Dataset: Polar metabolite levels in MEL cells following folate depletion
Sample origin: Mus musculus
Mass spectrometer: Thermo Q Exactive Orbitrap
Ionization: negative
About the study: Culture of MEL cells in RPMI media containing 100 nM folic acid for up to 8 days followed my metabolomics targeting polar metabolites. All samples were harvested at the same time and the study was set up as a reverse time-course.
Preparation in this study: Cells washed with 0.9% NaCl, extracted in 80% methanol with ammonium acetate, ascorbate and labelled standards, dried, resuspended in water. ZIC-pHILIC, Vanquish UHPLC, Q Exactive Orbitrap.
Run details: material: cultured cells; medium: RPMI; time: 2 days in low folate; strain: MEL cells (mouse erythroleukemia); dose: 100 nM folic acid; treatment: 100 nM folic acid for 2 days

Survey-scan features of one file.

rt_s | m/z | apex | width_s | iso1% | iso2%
238 | 257.925 | 3.1e4 | 54 | - | -
238 | 297.048 | 3.0e4 | 19 | - | -
239 | 355.200 | 3.4e4 | 37 | - | -
241 | 116.960 | 5.3e5 | 7 | - | -
241 | 117.020 | 4.7e5 | 12 | 5 | -
241 | 252.088 | 1.2e5 | 26 | 24 | -
241 | 114.056 | 1.1e5 | 76 | - | -
241 | 206.047 | 8.9e4 | 202 | - | -
241 | 136.052 | 5.2e4 | 50 | - | -
241 | 295.183 | 4.1e4 | 137 | - | -
241 | 102.990 | 3.1e4 | 19 | - | -
242 | 204.067 | 1.7e5 | 22 | - | -
244 | 115.040 | 4.6e5 | 31 | - | -
244 | 232.925 | 2.6e5 | 7 | - | -
244 | 155.072 | 1.0e5 | 18 | - | -
244 | 249.064 | 8.4e4 | 19 | - | -
244 | 462.193 | 8.1e4 | 54 | - | -
244 | 132.057 | 7.9e4 | 10 | - | -
244 | 206.950 | 6.0e4 | 147 | - | -
244 | 225.089 | 5.9e4 | 39 | - | -
244 | 199.135 | 5.3e4 | 131 | - | -
244 | 148.052 | 4.0e4 | 9 | - | -
244 | 307.156 | 4.0e4 | 44 | - | -
244 | 215.013 | 3.8e4 | 20 | - | -
244 | 165.093 | 3.7e4 | 89 | - | -
244 | 260.929 | 3.5e4 | 89 | - | -
245 | 187.109 | 1.1e5 | 71 | - | -
245 | 279.125 | 3.1e4 | 63 | - | -
245 | 113.061 | 2.9e4 | 9 | - | -
246 | 127.004 | 3.9e4 | 67 | - | -
246 | 302.137 | 3.7e4 | 45 | - | -
246 | 136.992 | 3.0e4 | 18 | - | -
248 | 116.960 | 4.8e5 | 9 | - | -
248 | 245.031 | 1.2e5 | 19 | - | -
248 | 162.024 | 7.4e4 | 28 | - | -
248 | 81.046 | 4.2e4 | 160 | - | -
248 | 303.201 | 4.2e4 | 87 | - | -
248 | 237.150 | 3.4e4 | 53 | - | -
248 | 323.151 | 2.9e4 | 47 | - | -
249 | 298.915 | 9.8e4 | 96 | - | -
249 | 212.003 | 6.6e4 | 18 | - | -
249 | 179.036 | 6.5e4 | 20 | - | -
249 | 272.884 | 3.2e4 | 48 | - | -
251 | 258.922 | 1.1e5 | 150 | - | -
251 | 248.081 | 6.5e4 | 10 | - | -
254 | 232.925 | 5.2e5 | 6 | - | -
254 | 201.089 | 4.6e5 | 38 | - | -
254 | 130.023 | 3.5e5 | 10 | - | -
254 | 310.903 | 1.4e5 | 20 | - | -
254 | 194.940 | 1.4e5 | 10 | - | -
254 | 173.958 | 1.1e5 | 7 | - | -
254 | 256.095 | 7.5e4 | 19 | - | -
254 | 254.907 | 6.0e4 | 16 | - | -
254 | 276.932 | 5.7e4 | 124 | - | -
254 | 150.043 | 4.6e4 | 16 | - | -
254 | 172.098 | 4.0e4 | 58 | - | -
254 | 193.088 | 3.6e4 | 54 | - | -
254 | 197.083 | 3.3e4 | 34 | - | -
254 | 252.074 | 3.2e4 | 58 | - | -
254 | 188.112 | 2.9e4 | 26 | - | -
255 | 103.040 | 1.5e5 | 28 | - | -
255 | 244.906 | 7.8e4 | 119 | - | -
255 | 314.137 | 6.2e4 | 51 | - | -
255 | 195.906 | 3.7e4 | 112 | - | -
255 | 169.124 | 3.4e4 | 35 | - | -
257 | 116.960 | 5.0e5 | 64 | - | -
257 | 160.062 | 4.1e5 | 33 | - | -
257 | 217.120 | 1.3e5 | 42 | - | -
257 | 262.130 | 9.3e4 | 32 | - | -
257 | 220.147 | 4.4e4 | 68 | - | -
257 | 265.036 | 4.2e4 | 15 | - | -
257 | 297.048 | 3.5e4 | 20 | - | -
258 | 134.062 | 1.9e5 | 29 | - | -
258 | 129.031 | 4.4e4 | 44 | - | -
258 | 352.069 | 3.2e4 | 10 | - | -
261 | 219.088 | 4.6e4 | 42 | - | -
261 | 139.976 | 4.0e4 | 154 | - | -
261 | 141.007 | 3.7e4 | 55 | - | -
261 | 268.237 | 3.3e4 | 41 | - | -
262 | 189.035 | 3.4e5 | 32 | - | -
262 | 167.058 | 8.6e4 | 167 | - | -
262 | 177.041 | 8.2e4 | 45 | - | -
262 | 155.047 | 7.9e4 | 33 | - | -
262 | 162.961 | 6.8e4 | 138 | - | -
262 | 220.029 | 6.2e4 | 34 | - | -
262 | 153.067 | 5.6e4 | 47 | - | -
262 | 381.375 | 4.7e4 | 82 | - | -
262 | 153.020 | 4.6e4 | 20 | - | -
262 | 202.092 | 3.8e4 | 41 | - | -
262 | 95.006 | 3.5e4 | 9 | - | -
262 | 385.094 | 3.3e4 | 23 | - | -
262 | 170.102 | 3.0e4 | 16 | - | -
262 | 96.009 | 2.9e4 | 28 | - | -
264 | 306.030 | 4.0e4 | 29 | - | -
264 | 78.967 | 3.9e4 | 80 | - | -
264 | 145.984 | 3.3e4 | 63 | - | -
264 | 222.916 | 3.2e4 | 44 | - | -
264 | 363.574 | 3.0e4 | 13 | - | -
265 | 73.030 | 3.4e5 | 7 | - | -
265 | 240.086 | 2.3e5 | 41 | - | -
265 | 281.100 | 1.5e5 | 48 | - | -
265 | 200.003 | 1.0e5 | 19 | - | -
265 | 83.025 | 4.8e4 | 58 | - | -
265 | 218.115 | 4.7e4 | 39 | - | -
265 | 261.150 | 4.6e4 | 107 | - | -
265 | 95.011 | 4.4e4 | 85 | - | -
265 | 161.065 | 4.2e4 | 22 | - | -
265 | 395.391 | 3.2e4 | 19 | - | -
265 | 191.030 | 3.0e4 | 26 | - | -
265 | 166.015 | 3.0e4 | 23 | - | -
265 | 141.067 | 2.9e4 | 25 | - | -
267 | 194.906 | 2.2e5 | 154 | - | -
267 | 136.020 | 1.3e5 | 23 | - | -
267 | 134.009 | 8.6e4 | 22 | - | -
267 | 322.078 | 7.8e4 | 43 | - | -
267 | 85.005 | 7.6e4 | 83 | - | -
267 | 224.057 | 6.1e4 | 15 | - | -
267 | 178.073 | 3.7e4 | 13 | - | -
267 | 111.045 | 3.3e4 | 7 | - | -
267 | 101.989 | 3.2e4 | 25 | - | -
267 | 241.182 | 3.1e4 | 60 | - | -
268 | 103.999 | 3.0e5 | 205 | - | -
268 | 174.017 | 8.8e4 | 196 | - | -
268 | 258.147 | 7.0e4 | 42 | - | -
268 | 261.026 | 3.3e4 | 15 | - | -
270 | 115.071 | 4.5e5 | 7 | - | -
270 | 296.101 | 2.1e5 | 22 | - | -
270 | 94.950 | 4.0e4 | 150 | - | -
270 | 159.103 | 3.5e4 | 106 | - | -
270 | 227.166 | 3.3e4 | 83 | - | -
270 | 371.976 | 3.1e4 | 23 | - | -
271 | 85.030 | 5.8e5 | 20 | - | -
271 | 277.018 | 2.5e5 | 10 | - | -
271 | 221.094 | 7.8e4 | 20 | - | -
271 | 88.012 | 7.7e4 | 25 | - | -
271 | 112.041 | 5.4e4 | 113 | - | -
271 | 265.064 | 5.1e4 | 29 | - | -
271 | 262.068 | 4.7e4 | 46 | - | -
271 | 146.083 | 4.3e4 | 46 | - | -
271 | 91.040 | 4.0e4 | 105 | - | -
271 | 109.077 | 2.9e4 | 17 | - | -
273 | 134.048 | 2.3e5 | 38 | - | -
273 | 198.955 | 1.3e5 | 208 | - | -
273 | 215.068 | 4.0e4 | 16 | - | -
273 | 94.972 | 3.6e4 | 20 | - | -
273 | 122.036 | 3.1e4 | 26 | - | -
274 | 92.975 | 6.7e4 | 30 | - | -
274 | 316.951 | 4.6e4 | 33 | - | -
274 | 515.197 | 4.4e4 | 30 | - | -
274 | 211.135 | 4.2e4 | 196 | - | -
274 | 94.957 | 3.6e4 | 14 | - | -
274 | 130.034 | 3.6e4 | 26 | - | -
274 | 212.166 | 3.2e4 | 83 | - | -
276 | 90.028 | 1.1e5 | 30 | - | -
276 | 185.013 | 5.2e4 | 22 | - | -
276 | 764.528 | 3.4e4 | 12 | - | -
276 | 176.058 | 3.2e4 | 13 | - | -
277 | 210.987 | 1.5e5 | 25 | - | -
277 | 144.103 | 8.3e4 | 26 | - | -
277 | 395.048 | 7.7e4 | 36 | - | -
277 | 279.086 | 6.0e4 | 23 | - | -
277 | 168.054 | 5.9e4 | 13 | - | -
277 | 311.297 | 4.9e4 | 183 | - | -
277 | 129.024 | 4.2e4 | 7 | - | -
277 | 226.109 | 4.1e4 | 10 | - | -
277 | 501.181 | 4.1e4 | 17 | - | -
278 | 99.009 | 5.3e5 | 102 | 7 | -
278 | 232.925 | 3.8e5 | 6 | - | -
278 | 310.903 | 1.3e5 | 9 | - | -
278 | 154.948 | 1.2e5 | 16 | - | -
278 | 370.870 | 9.9e4 | 9 | - | -
278 | 164.058 | 8.5e4 | 19 | - | -
278 | 213.125 | 8.0e4 | 25 | - | -
278 | 389.018 | 6.9e4 | 22 | - | -
278 | 292.892 | 6.8e4 | 13 | - | -
278 | 139.002 | 4.6e4 | 29 | - | -
278 | 112.052 | 3.6e4 | 7 | - | -
278 | 327.192 | 3.5e4 | 130 | - | -
278 | 244.100 | 3.2e4 | 12 | - | -
278 | 486.133 | 2.9e4 | 17 | - | -
280 | 220.108 | 8.0e4 | 45 | - | -
280 | 218.093 | 5.4e4 | 20 | - | -
280 | 186.041 | 5.4e4 | 16 | - | -
280 | 279.125 | 3.3e4 | 9 | - | -
281 | 411.043 | 1.0e5 | 20 | - | -
281 | 381.033 | 9.6e4 | 26 | - | -
281 | 301.142 | 5.6e4 | 20 | - | -
281 | 477.054 | 4.5e4 | 19 | - | -
281 | 268.237 | 4.1e4 | 16 | - | -
283 | 243.013 | 1.6e5 | 30 | - | -
283 | 288.930 | 1.1e5 | 25 | - | -
283 | 250.979 | 9.1e4 | 22 | - | -
283 | 133.051 | 3.9e4 | 16 | - | -
283 | 256.060 | 3.5e4 | 33 | - | -
283 | 275.169 | 3.5e4 | 13 | - | -
283 | 311.151 | 3.1e4 | 26 | - | -
283 | 255.124 | 3.1e4 | 45 | - | -
283 | 254.081 | 3.0e4 | 29 | - | -
284 | 96.978 | 5.0e5 | 61 | - | -
284 | 175.025 | 3.7e5 | 71 | 10 | -
284 | 287.042 | 2.7e5 | 23 | - | -
284 | 243.052 | 7.8e4 | 25 | - | -
284 | 300.988 | 5.1e4 | 12 | - | -
284 | 174.057 | 3.3e4 | 19 | - | -
284 | 91.030 | 3.0e4 | 27 | - | -
286 | 71.014 | 4.5e5 | 38 | - | -
286 | 135.971 | 4.0e5 | 102 | - | -
286 | 110.976 | 2.0e5 | 20 | - | -
286 | 344.148 | 1.3e5 | 48 | - | -
286 | 152.981 | 9.0e4 | 33 | - | -
286 | 392.122 | 5.7e4 | 42 | - | -
286 | 127.040 | 4.9e4 | 201 | - | -
286 | 113.000 | 3.9e4 | 216 | - | -
286 | 192.104 | 3.9e4 | 13 | - | -
286 | 167.108 | 3.7e4 | 65 | - | -
286 | 178.994 | 3.6e4 | 25 | - | -
286 | 320.957 | 3.5e4 | 17 | - | -
286 | 126.056 | 3.5e4 | 30 | - | -
286 | 241.145 | 3.2e4 | 27 | - | -
286 | 185.112 | 3.0e4 | 20 | - | -
286 | 355.236 | 2.9e4 | 10 | - | -
286 | 93.002 | 2.9e4 | 10 | - | -
286 | 154.051 | 2.9e4 | 13 | - | -
287 | 114.937 | 2.4e5 | 27 | - | -
287 | 149.046 | 2.4e5 | 27 | - | -
287 | 314.031 | 8.6e4 | 106 | - | -
287 | 162.013 | 5.6e4 | 35 | - | -
287 | 440.143 | 4.7e4 | 23 | - | -
287 | 244.131 | 4.0e4 | 65 | - | -
287 | 309.024 | 4.0e4 | 13 | - | -
287 | 155.108 | 3.5e4 | 23 | - | -
287 | 339.328 | 2.9e4 | 13 | - | -
287 | 296.991 | 2.9e4 | 22 | - | -
289 | 421.045 | 3.1e4 | 12 | - | -
290 | 125.900 | 8.3e4 | 32 | - | -
290 | 204.065 | 5.3e4 | 20 | - | -
290 | 129.024 | 5.1e4 | 41 | - | -
290 | 173.046 | 4.2e4 | 54 | - | -
290 | 288.045 | 3.7e4 | 23 | - | -
290 | 74.033 | 3.3e4 | 29 | - | -
290 | 341.197 | 3.0e4 | 36 | - | -
291 | 106.041 | 3.4e5 | 6 | - | -
291 | 132.057 | 3.4e5 | 9 | - | -
291 | 163.063 | 1.5e5 | 6 | - | -
291 | 148.052 | 1.4e5 | 7 | - | -
291 | 145.052 | 1.3e5 | 6 | - | -
291 | 157.052 | 1.2e5 | 6 | - | -
291 | 257.968 | 1.1e5 | 180 | - | -
291 | 182.992 | 1.1e5 | 32 | - | -
291 | 175.063 | 1.0e5 | 7 | - | -
291 | 120.057 | 8.3e4 | 13 | - | -
291 | 198.079 | 7.7e4 | 6 | - | -
291 | 133.052 | 6.1e4 | 9 | - | -
291 | 124.052 | 4.8e4 | 142 | - | -
291 | 152.535 | 3.8e4 | 26 | - | -
291 | 231.099 | 3.5e4 | 42 | - | -
291 | 180.042 | 3.3e4 | 16 | - | -
293 | 130.023 | 4.7e5 | 30 | - | -
293 | 144.976 | 3.9e5 | 110 | - | -
293 | 156.076 | 1.7e5 | 19 | - | -
293 | 147.046 | 1.6e5 | 20 | - | -
293 | 216.089 | 8.7e4 | 54 | - | -
293 | 168.082 | 8.0e4 | 93 | - | -
293 | 190.019 | 7.7e4 | 33 | - | -
293 | 191.108 | 4.1e4 | 164 | - | -
293 | 266.953 | 4.1e4 | 12 | - | -
293 | 167.071 | 3.3e4 | 17 | - | -
293 | 297.048 | 3.1e4 | 43 | - | -
294 | 190.073 | 1.3e5 | 49 | - | -
294 | 187.073 | 7.7e4 | 53 | - | -
294 | 214.092 | 7.2e4 | 17 | - | -
294 | 113.036 | 6.9e4 | 55 | - | -
294 | 307.156 | 4.1e4 | 33 | - | -
294 | 151.041 | 3.8e4 | 41 | - | -
294 | 97.041 | 3.0e4 | 56 | - | -
296 | 165.070 | 3.4e4 | 16 | - | -
297 | 148.062 | 9.9e4 | 20 | - | -
297 | 295.996 | 4.2e4 | 36 | - | -
297 | 100.012 | 3.6e4 | 19 | - | -
297 | 140.036 | 3.4e4 | 38 | - | -
297 | 129.039 | 3.3e4 | 14 | - | -
299 | 148.008 | 1.9e5 | 39 | - | -
299 | 321.212 | 5.1e4 | 185 | - | -
299 | 172.002 | 3.2e4 | 20 | - | -
300 | 96.978 | 4.7e5 | 49 | - | -
300 | 111.020 | 2.6e5 | 19 | - | -
300 | 176.104 | 5.0e4 | 20 | - | -
300 | 209.990 | 4.9e4 | 126 | - | -
300 | 82.041 | 4.3e4 | 22 | - | -
300 | 172.093 | 4.1e4 | 9 | - | -
300 | 197.083 | 3.4e4 | 17 | - | -
300 | 180.016 | 3.3e4 | 20 | - | -
300 | 141.067 | 2.9e4 | 13 | - | -
302 | 85.030 | 6.1e5 | 17 | - | -
302 | 252.111 | 7.0e4 | 13 | - | -
302 | 166.023 | 6.8e4 | 71 | - | -
302 | 129.015 | 5.5e4 | 36 | - | -
302 | 137.987 | 3.1e4 | 39 | - | -
302 | 194.083 | 2.9e4 | 12 | - | -
303 | 135.971 | 4.1e5 | 191 | - | -
303 | 245.078 | 4.8e4 | 51 | - | -
303 | 184.062 | 3.1e4 | 10 | - | -
303 | 235.135 | 3.0e4 | 19 | - | -
304 | 460.332 | 3.5e4 | 13 | - | -
304 | 273.093 | 3.1e4 | 33 | - | -
306 | 232.925 | 1.8e5 | 7 | - | -
306 | 173.027 | 4.3e4 | 22 | - | -
306 | 134.865 | 3.8e4 | 20 | - | -
306 | 202.074 | 3.5e4 | 9 | - | -
306 | 118.041 | 3.2e4 | 16 | - | -
307 | 181.051 | 3.6e5 | 38 | 12 | -
307 | 132.057 | 2.1e5 | 7 | - | -
307 | 107.037 | 1.9e5 | 16 | - | -
307 | 148.052 | 8.3e4 | 7 | - | -
307 | 122.036 | 5.3e4 | 10 | - | -
307 | 136.052 | 4.6e4 | 23 | - | -
307 | 207.140 | 4.1e4 | 132 | - | -
307 | 134.036 | 3.8e4 | 13 | - | -
307 | 215.093 | 3.8e4 | 29 | - | -
307 | 105.046 | 3.5e4 | 13 | - | -
309 | 154.051 | 3.1e4 | 16 | - | -
310 | 191.108 | 4.4e4 | 12 | - | -
310 | 154.960 | 2.9e4 | 20 | - | -
312 | 272.966 | 5.9e4 | 25 | - | -
312 | 151.052 | 3.1e4 | 10 | - | -
313 | 232.925 | 3.8e5 | 6 | - | -
313 | 114.937 | 2.1e5 | 23 | - | -
313 | 154.948 | 1.3e5 | 10 | - | -
313 | 94.985 | 7.6e4 | 7 | - | -
313 | 125.900 | 7.1e4 | 12 | - | -
313 | 132.868 | 6.0e4 | 29 | - | -
313 | 372.027 | 3.7e4 | 13 | - | -
313 | 848.605 | 3.6e4 | 30 | - | -
313 | 164.036 | 3.3e4 | 16 | - | -
313 | 310.879 | 3.3e4 | 12 | - | -
313 | 170.102 | 3.1e4 | 26 | - | -
315 | 91.040 | 1.4e5 | 17 | - | -
315 | 258.968 | 1.1e5 | 29 | - | -
315 | 309.281 | 2.9e4 | 16 | - | -
316 | 256.971 | 3.5e5 | 26 | - | -
316 | 225.089 | 3.6e4 | 17 | - | -
316 | 193.088 | 3.5e4 | 6 | - | -
316 | 167.036 | 3.3e4 | 36 | - | -
318 | 226.084 | 2.2e5 | 20 | 11 | -
318 | 140.048 | 1.1e5 | 17 | - | -
318 | 307.196 | 4.2e4 | 186 | - | -
319 | 84.951 | 2.3e5 | 22 | - | -
319 | 100.041 | 5.0e4 | 93 | - | -
319 | 110.036 | 3.4e4 | 39 | - | -
320 | 210.983 | 1.9e5 | 119 | - | -
320 | 238.010 | 4.1e4 | 29 | - | -
320 | 116.983 | 3.8e4 | 65 | - | -
320 | 129.031 | 3.6e4 | 12 | - | -
320 | 186.078 | 3.4e4 | 12 | - | -
320 | 101.989 | 3.2e4 | 15 | - | -
320 | 276.979 | 3.2e4 | 13 | - | -
322 | 114.020 | 2.5e5 | 38 | - | -
322 | 156.944 | 1.1e5 | 162 | - | -
322 | 155.108 | 3.9e4 | 33 | - | -
322 | 139.052 | 3.2e4 | 26 | - | -
323 | 116.960 | 4.9e5 | 49 | - | -
323 | 125.900 | 9.4e4 | 17 | - | -
323 | 188.021 | 7.8e4 | 69 | - | -
323 | 113.061 | 4.2e4 | 20 | - | -
323 | 178.018 | 4.1e4 | 32 | - | -
323 | 226.109 | 3.9e4 | 36 | - | -
323 | 180.016 | 3.1e4 | 10 | - | -
325 | 144.031 | 5.9e5 | 83 | - | -
325 | 100.004 | 1.6e5 | 36 | - | -
325 | 219.015 | 1.0e5 | 32 | - | -
325 | 274.982 | 8.8e4 | 30 | - | -
325 | 213.150 | 4.7e4 | 39 | - | -
325 | 159.103 | 3.6e4 | 7 | - | -
325 | 241.145 | 3.5e4 | 22 | - | -
325 | 257.975 | 3.3e4 | 25 | - | -
326 | 192.043 | 7.3e4 | 13 | - | -
326 | 289.993 | 6.1e4 | 33 | - | -
326 | 150.002 | 3.7e4 | 26 | - | -
326 | 222.915 | 3.6e4 | 38 | - | -
326 | 128.971 | 3.2e4 | 29 | - | -
328 | 107.037 | 2.4e5 | 6 | - | -
328 | 132.057 | 2.3e5 | 6 | - | -
328 | 166.958 | 1.7e5 | 209 | - | -
328 | 121.052 | 1.2e5 | 6 | - | -
328 | 261.007 | 8.1e4 | 9 | - | -
328 | 146.966 | 5.6e4 | 27 | - | -
328 | 160.970 | 3.9e4 | 180 | - | -
328 | 296.991 | 3.8e4 | 10 | - | -
328 | 130.077 | 3.6e4 | 11 | - | -
328 | 200.094 | 3.5e4 | 11 | - | -
329 | 130.082 | 2.7e5 | 24 | - | -
329 | 328.046 | 1.3e5 | 42 | - | -
329 | 130.080 | 1.0e5 | 17 | - | -
329 | 269.027 | 9.6e4 | 30 | - | -
329 | 94.984 | 8.6e4 | 20 | - | -
329 | 168.051 | 7.1e4 | 94 | - | -
329 | 283.165 | 7.0e4 | 9 | - | -
329 | 347.044 | 6.9e4 | 23 | - | -
329 | 250.948 | 5.8e4 | 215 | - | -
329 | 285.208 | 5.3e4 | 22 | - | -
